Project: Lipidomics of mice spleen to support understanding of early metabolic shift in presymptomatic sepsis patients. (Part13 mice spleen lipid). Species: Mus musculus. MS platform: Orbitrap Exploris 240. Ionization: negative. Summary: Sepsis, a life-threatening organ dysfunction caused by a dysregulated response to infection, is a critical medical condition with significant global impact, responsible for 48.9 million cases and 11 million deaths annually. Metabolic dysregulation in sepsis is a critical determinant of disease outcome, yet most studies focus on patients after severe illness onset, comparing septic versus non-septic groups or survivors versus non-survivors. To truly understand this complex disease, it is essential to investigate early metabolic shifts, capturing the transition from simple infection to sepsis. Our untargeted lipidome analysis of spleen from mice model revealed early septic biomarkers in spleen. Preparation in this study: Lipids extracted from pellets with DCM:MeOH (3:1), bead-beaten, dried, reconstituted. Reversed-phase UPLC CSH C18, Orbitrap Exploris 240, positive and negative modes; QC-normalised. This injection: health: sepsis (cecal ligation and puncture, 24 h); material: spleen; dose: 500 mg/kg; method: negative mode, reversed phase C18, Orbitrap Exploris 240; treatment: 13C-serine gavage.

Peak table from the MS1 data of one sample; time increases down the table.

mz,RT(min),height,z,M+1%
521.083,1.57,1.8e5,1,47
493.069,1.57,1.6e5,1,32
655.061,1.58,8.7e5,1,54
673.987,1.58,4.3e5,1,47
684.015,1.58,1.9e5,1,49
436.283,1.62,9.6e5,1,24
681.096,1.66,1.9e5,1,66
700.021,1.66,1.6e5,1,61
219.175,1.67,3.2e5,1,18
655.976,1.67,2.2e5,1,59
683.057,1.68,1.1e6,1,51
567.088,1.68,6.8e5,1,44
691.953,1.68,5.3e5,1,53
701.982,1.68,3.2e5,1,56
683.921,1.68,1.9e5,1,44
695.948,1.68,1.9e5,1,47
638.054,1.68,1.5e5,-,-
521.082,1.69,2.4e5,1,45
462.299,1.70,4.0e5,1,26
207.837,1.70,3.7e5,-,-
547.093,1.71,1.7e5,1,33
637.053,1.72,3.6e5,-,-
645.948,1.72,1.7e5,1,39
533.041,1.73,2.1e5,1,40
215.868,1.76,2.7e5,-,-
596.009,1.78,1.0e6,1,42
606.038,1.78,3.8e5,1,43
205.840,1.79,3.5e5,-,-
210.950,1.80,8.4e5,-,-
256.955,1.80,7.1e5,-,-
506.050,1.80,1.8e5,1,51
257.819,1.80,1.7e5,-,-
217.866,1.80,1.7e5,-,-
523.056,1.80,1.7e5,1,36
502.027,1.81,9.6e5,1,35
481.969,1.81,9.5e5,1,34
445.079,1.81,5.6e5,1,36
541.981,1.81,2.9e5,1,38
440.027,1.81,2.6e5,-,-
485.963,1.81,2.1e5,1,28
371.066,1.81,1.8e5,1,33
516.079,1.81,1.6e5,-,-
552.009,1.81,1.5e5,1,45
471.941,1.81,1.5e5,1,20
219.845,1.82,6.8e5,-,-
563.069,1.82,4.1e5,1,49
447.062,1.82,3.5e5,1,32
636.031,1.82,3.0e5,1,50
581.994,1.82,3.0e5,1,47
655.060,1.82,2.3e5,1,61
607.077,1.83,9.9e5,1,54
626.002,1.83,8.1e5,1,53
661.978,1.83,2.0e5,1,53
571.965,1.83,1.6e5,1,33
357.013,1.83,1.5e5,1,34
655.976,1.88,5.0e5,1,48
637.052,1.89,6.4e5,1,46
637.088,1.89,1.6e5,1,40
666.005,1.90,2.3e5,1,41
255.822,1.90,1.7e5,-,-
204.974,1.90,1.6e5,-,-
221.025,1.91,3.3e5,1,11
341.049,1.91,3.1e5,-,-
299.002,1.91,2.6e5,-,-
235.926,1.91,1.9e5,-,-
636.349,1.92,2.0e5,1,29
698.320,1.92,1.5e5,1,31
493.242,1.93,3.3e5,1,27
221.842,1.94,4.6e5,-,-
645.948,1.97,2.5e5,-,-
647.945,1.97,2.1e5,1,48
589.975,1.97,1.7e5,-,-
697.973,1.99,1.0e6,1,47
695.976,1.99,8.9e5,1,52
721.012,1.99,6.0e5,-,-
684.052,1.99,3.6e5,-,-
723.009,1.99,3.3e5,-,-
371.065,2.00,8.2e5,1,31
701.086,2.00,7.9e5,1,62
675.024,2.00,5.5e5,1,44
695.110,2.00,5.1e5,1,49
730.039,2.00,4.8e5,-,-
658.004,2.00,3.7e5,1,65
618.058,2.00,2.9e5,-,-
619.058,2.00,2.7e5,-,-
201.071,2.00,2.3e5,-,-
681.023,2.00,2.2e5,-,-
694.110,2.00,2.2e5,-,-
1221.178,2.00,1.5e5,-,-
203.087,2.01,1.3e6,-,-
607.137,2.01,1.1e6,1,53
683.005,2.01,5.8e5,1,70
299.026,2.01,5.5e5,-,-
719.091,2.01,5.5e5,-,-
623.108,2.01,4.8e5,1,50
203.074,2.01,4.1e5,-,-
693.035,2.01,3.4e5,-,-
635.059,2.01,3.3e5,-,-
748.044,2.01,3.2e5,1,34
1185.169,2.01,2.9e5,-,-
606.141,2.01,2.5e5,-,-
706.006,2.01,2.1e5,-,-
560.134,2.01,2.1e5,-,-
1159.169,2.01,2.1e5,-,-
576.107,2.01,1.8e5,-,-
1158.169,2.01,1.7e5,-,-
418.894,2.01,1.6e5,-,-
561.131,2.02,1.2e6,1,52
683.055,2.02,7.4e5,-,-
664.059,2.02,5.6e5,1,53
720.092,2.02,4.6e5,1,44
1122.191,2.02,3.0e5,1,108
738.015,2.02,3.0e5,-,-
625.031,2.02,2.2e5,1,48
227.494,2.02,1.8e5,-,-
615.119,2.03,3.0e5,-,-
610.267,2.03,2.6e5,-,-
617.116,2.03,2.6e5,-,-
285.065,2.03,2.5e5,-,-
1183.171,2.03,2.0e5,1,77
548.297,2.03,1.8e5,-,-
724.006,2.03,1.8e5,-,-
720.011,2.04,9.7e5,-,-
327.233,2.04,9.5e5,1,26
722.008,2.04,7.5e5,-,-
667.116,2.04,4.0e5,1,57
731.039,2.04,3.1e5,-,-
934.338,2.04,2.8e5,-,-
933.337,2.04,2.6e5,-,-
732.038,2.04,2.5e5,1,47
447.064,2.04,2.3e5,-,-
714.033,2.04,1.9e5,-,-
651.033,2.04,1.7e5,-,-
668.032,2.05,5.9e5,1,68
678.062,2.05,3.3e5,-,-
693.135,2.05,2.8e5,-,-
649.089,2.05,2.3e5,-,-
1036.237,2.05,1.9e5,-,-
954.262,2.05,1.9e5,-,-
694.034,2.05,1.7e5,-,-
695.031,2.05,1.5e5,-,-
523.062,2.06,1.1e6,1,40
889.369,2.06,6.4e5,1,61
474.192,2.06,2.5e5,-,-
727.105,2.08,2.2e5,-,-
712.028,2.08,1.8e5,-,-
321.904,2.08,1.6e5,-,-
713.031,2.08,1.6e5,-,-
704.003,2.09,2.8e5,-,-
702.001,2.09,2.3e5,-,-
684.082,2.09,1.8e5,-,-
703.002,2.09,1.7e5,-,-
637.052,2.10,3.3e5,1,46
683.077,2.10,2.0e5,-,-
341.049,2.11,2.5e5,-,-
585.981,2.11,2.3e5,-,-
577.084,2.12,6.7e5,1,33
256.955,2.12,5.7e5,-,-
219.845,2.12,5.2e5,-,-
596.010,2.12,3.6e5,1,50
221.842,2.12,3.2e5,-,-
587.978,2.12,2.6e5,-,-
207.837,2.12,2.2e5,-,-
205.840,2.12,2.2e5,-,-
210.950,2.13,6.6e5,-,-
299.002,2.13,2.2e5,-,-
606.037,2.13,1.9e5,1,39
217.865,2.13,1.5e5,-,-
494.105,2.14,8.6e5,1,19
523.061,2.14,6.8e5,1,52
458.128,2.14,4.8e5,1,26
493.242,2.14,3.3e5,1,30
452.139,2.14,2.9e5,-,-
513.117,2.14,2.4e5,-,-
215.869,2.14,2.0e5,-,-
515.114,2.14,1.6e5,-,-
488.116,2.14,1.5e5,-,-
595.101,2.15,1.2e6,1,53
464.163,2.15,1.1e6,1,24
671.099,2.15,7.4e5,-,-
672.099,2.15,5.2e5,1,70
235.926,2.15,4.2e5,-,-
249.978,2.15,3.9e5,-,-
221.025,2.15,3.2e5,-,-
477.141,2.15,2.7e5,-,-
225.897,2.15,2.0e5,-,-
474.192,2.16,6.0e5,1,22
429.195,2.16,5.3e5,1,30
604.150,2.16,4.1e5,1,26
542.179,2.16,2.6e5,-,-
311.169,2.17,1.5e6,1,19
507.121,2.17,1.4e6,1,39
325.184,2.17,1.4e6,1,22
339.200,2.17,7.5e5,1,25
297.153,2.17,6.6e5,1,22
735.520,2.17,4.7e5,1,36
265.148,2.17,4.5e5,1,13
672.137,2.17,4.2e5,1,26
277.184,2.17,3.9e5,1,15
683.504,2.17,3.5e5,1,41
365.246,2.17,3.3e5,-,-
291.200,2.17,2.9e5,1,17
309.174,2.17,2.4e5,-,-
248.900,2.17,2.3e5,-,-
513.226,2.17,1.9e5,-,-
1358.055,2.17,1.8e5,1,61
305.216,2.17,1.8e5,-,-
734.107,2.17,1.8e5,1,34
725.493,2.17,1.6e5,1,38
304.914,2.18,1.4e6,-,-
421.226,2.18,9.5e5,1,22
417.244,2.18,6.7e5,1,20
752.510,2.18,6.4e5,1,40
495.221,2.18,3.9e5,1,26
440.889,2.18,3.5e5,-,-
429.266,2.18,2.9e5,-,-
293.179,2.18,2.3e5,-,-
357.013,2.18,1.9e5,-,-
320.886,2.18,1.8e5,-,-
740.125,2.18,1.7e5,-,-
575.197,2.18,1.6e5,-,-
373.045,2.20,2.9e5,-,-
803.397,2.21,3.2e5,1,67
801.399,2.21,2.6e5,-,-
431.032,2.21,2.0e5,1,44
207.976,2.21,1.7e5,-,-
802.401,2.22,2.2e5,-,-
303.233,2.23,8.6e5,1,22
458.128,2.23,4.8e5,-,-
859.345,2.23,3.7e5,1,63
452.139,2.23,2.9e5,1,20
301.023,2.23,2.7e5,-,-
465.207,2.23,2.6e5,1,36
477.140,2.23,2.4e5,-,-
203.082,2.23,1.7e5,-,-
584.078,2.24,8.0e5,1,45
494.105,2.24,6.0e5,1,28
300.026,2.24,4.3e5,-,-
561.055,2.24,3.5e5,1,35
717.104,2.24,3.2e5,1,63
1043.171,2.24,2.2e5,1,98
513.117,2.24,2.1e5,-,-
449.043,2.24,1.8e5,1,33
515.114,2.24,1.7e5,-,-
488.116,2.24,1.5e5,-,-
666.005,2.25,5.6e5,1,44
464.074,2.25,3.3e5,-,-
655.062,2.25,2.6e5,1,51
466.071,2.25,2.3e5,-,-
681.058,2.25,1.6e5,-,-
637.050,2.26,1.2e6,1,52
655.976,2.26,9.7e5,1,45
707.076,2.26,5.2e5,1,71
591.118,2.26,2.5e5,1,47
680.058,2.26,2.2e5,-,-
711.073,2.26,1.9e5,1,32
785.092,2.27,9.6e5,1,60
734.095,2.27,4.5e5,1,64
670.029,2.27,3.8e5,1,60
645.947,2.27,3.4e5,1,64
816.021,2.27,3.1e5,1,64
215.868,2.27,2.2e5,-,-
447.064,2.28,1.4e6,1,33
651.105,2.28,1.4e6,1,49
787.067,2.28,9.5e5,1,65
805.993,2.28,7.3e5,1,76
219.845,2.28,5.3e5,-,-
299.002,2.28,2.2e5,-,-
573.090,2.28,2.1e5,1,56
217.865,2.28,1.7e5,-,-
653.080,2.29,1.4e6,1,59
672.005,2.29,1.1e6,1,52
210.950,2.29,6.5e5,-,-
682.035,2.29,4.8e5,1,24
221.842,2.29,3.9e5,-,-
207.837,2.29,2.7e5,-,-
683.057,2.29,2.6e5,1,41
797.961,2.29,2.6e5,1,58
205.840,2.29,2.3e5,-,-
795.964,2.29,2.3e5,1,67
600.109,2.29,1.5e5,1,57
663.973,2.30,5.4e5,1,45
661.977,2.30,3.8e5,-,-
660.001,2.30,3.0e5,1,52
341.049,2.30,2.4e5,-,-
594.014,2.34,6.9e5,-,-
464.314,2.34,5.8e5,-,-
551.012,2.34,4.3e5,-,-
647.989,2.34,4.0e5,-,-
592.138,2.34,3.4e5,-,-
608.987,2.35,9.5e5,1,53
627.067,2.35,7.1e5,1,45
1012.127,2.35,6.4e5,1,79
609.036,2.35,3.8e5,-,-
552.013,2.35,3.3e5,-,-
663.997,2.35,3.1e5,-,-
417.071,2.36,1.2e6,1,35
1014.125,2.36,8.5e5,1,46
948.197,2.36,6.5e5,-,-
621.092,2.36,6.2e5,-,-
544.038,2.36,5.7e5,1,36
947.197,2.36,5.4e5,-,-
371.065,2.36,5.4e5,-,-
645.072,2.36,5.3e5,-,-
656.021,2.36,4.5e5,-,-
535.116,2.36,3.5e5,-,-
629.989,2.36,2.9e5,-,-
593.096,2.36,2.9e5,-,-
549.089,2.37,1.3e6,1,45
583.985,2.37,9.0e5,1,45
591.137,2.37,5.8e5,-,-
203.074,2.37,5.5e5,-,-
551.147,2.37,4.8e5,-,-
595.015,2.37,3.8e5,-,-
227.496,2.37,3.2e5,-,-
570.846,2.37,3.1e5,-,-
533.118,2.38,8.0e5,-,-
619.015,2.38,5.2e5,-,-
534.119,2.38,5.0e5,-,-
201.071,2.38,3.5e5,-,-
434.872,2.38,3.0e5,-,-
811.319,2.39,1.0e6,1,54
645.991,2.39,5.5e5,1,64
408.160,2.39,1.7e5,-,-
442.071,2.40,3.6e5,-,-
313.078,2.40,1.5e5,-,-
567.088,2.41,5.1e5,1,53
709.074,2.41,3.8e5,1,48
1022.155,2.41,3.7e5,1,91
440.074,2.41,2.9e5,-,-
595.096,2.42,1.1e6,1,35
785.093,2.42,7.9e5,1,73
805.993,2.42,7.0e5,1,60
795.964,2.42,6.2e5,1,60
707.076,2.42,5.0e5,-,-
652.045,2.42,4.7e5,1,54
708.077,2.42,3.7e5,-,-
445.085,2.42,3.0e5,-,-
734.095,2.42,2.9e5,1,59
683.056,2.42,2.3e5,-,-
373.045,2.42,2.0e5,-,-
691.997,2.42,1.9e5,-,-
866.221,2.42,1.8e5,-,-
868.219,2.42,1.8e5,-,-
670.028,2.43,9.8e5,1,60
787.065,2.43,9.4e5,1,77
635.981,2.43,6.7e5,1,33
623.954,2.43,6.1e5,1,43
621.957,2.43,5.3e5,1,47
680.057,2.43,4.3e5,1,51
656.067,2.43,2.2e5,-,-
637.142,2.43,1.7e5,-,-
693.995,2.43,1.6e5,-,-
681.968,2.43,1.5e5,-,-
659.999,2.45,5.9e5,1,57
683.966,2.45,1.8e5,-,-
210.950,2.48,6.7e5,-,-
547.092,2.51,4.4e5,1,35
566.017,2.51,1.8e5,1,44
419.180,2.54,4.1e5,1,30
711.073,2.56,1.6e5,1,60
607.059,2.60,6.6e5,1,44
625.984,2.61,3.1e5,1,45
615.955,2.61,2.7e5,1,40
256.955,2.62,5.9e5,-,-
255.822,2.62,1.9e5,-,-
547.092,2.62,1.6e5,1,42
468.150,2.64,2.0e5,1,30
504.129,2.64,1.9e5,1,30
235.926,2.68,1.3e6,-,-
249.978,2.68,1.2e6,1,8
225.897,2.68,6.0e5,-,-
239.949,2.68,5.2e5,-,-
221.025,2.68,4.5e5,-,-
215.868,2.68,4.4e5,-,-
352.853,2.68,3.5e5,-,-
680.057,2.68,2.8e5,1,51
231.931,2.68,2.7e5,-,-
205.988,2.68,2.2e5,-,-
229.920,2.68,2.2e5,-,-
227.894,2.68,2.1e5,-,-
241.946,2.68,1.7e5,-,-
231.918,2.68,1.5e5,-,-
566.017,2.68,1.5e5,1,42
671.099,2.69,4.0e5,1,56
465.304,2.70,9.3e5,1,32
207.837,2.71,4.4e5,-,-
205.840,2.78,4.3e5,-,-
651.103,2.80,8.8e5,1,56
670.028,2.80,6.5e5,1,53
419.180,2.80,4.5e5,1,24
680.057,2.81,3.1e5,1,53
221.842,2.83,4.4e5,-,-
341.049,2.83,2.7e5,-,-
493.242,2.83,2.7e5,-,-
257.819,2.83,2.0e5,-,-
219.845,2.84,6.6e5,-,-
299.002,2.84,2.1e5,-,-
217.866,2.86,3.1e5,-,-
209.834,2.86,1.6e5,-,-
